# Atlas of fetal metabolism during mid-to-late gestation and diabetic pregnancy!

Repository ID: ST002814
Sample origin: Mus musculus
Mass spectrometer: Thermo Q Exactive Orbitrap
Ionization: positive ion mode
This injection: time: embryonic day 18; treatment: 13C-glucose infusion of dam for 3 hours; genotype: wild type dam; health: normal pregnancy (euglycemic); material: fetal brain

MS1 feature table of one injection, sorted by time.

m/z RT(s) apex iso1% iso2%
218.1013 325 1.3e4 - -
183.1010 325 1.2e4 - -
212.0836 328 1.4e5 - -
212.0859 328 1.4e5 - -
217.0673 328 1.1e5 - -
177.0863 328 4.2e4 - -
212.0712 328 4.2e4 - -
339.1747 328 4.1e4 - -
238.0735 328 3.9e4 - -
292.1489 328 3.4e4 - -
312.1639 328 3.3e4 - -
448.0837 328 2.7e4 - -
182.1017 328 2.4e4 - -
196.0628 328 2.1e4 - -
435.2063 328 2.0e4 - -
247.1278 328 1.9e4 - -
422.1750 328 1.6e4 - -
260.1958 328 1.5e4 - -
95.0605 328 1.4e4 - -
240.1697 328 1.3e4 - -
356.2162 331 1.3e5 20 -
244.0789 331 8.2e4 - -
252.0855 331 6.2e4 - -
155.0098 331 4.9e4 - -
282.0474 331 4.5e4 - -
330.1297 331 4.5e4 - -
164.0733 331 3.4e4 - -
334.1746 331 3.1e4 - -
272.0881 331 2.3e4 - -
186.0753 331 2.3e4 - -
172.0363 331 1.7e4 - -
429.2434 331 1.7e4 - -
733.5520 331 1.7e4 - -
428.1541 331 1.4e4 - -
357.2005 331 1.3e4 - -
158.0958 331 1.2e4 - -
201.1114 331 1.1e4 - -
118.0905 334 1.5e5 - -
373.1700 334 1.5e5 20 -
212.0612 334 1.2e5 - -
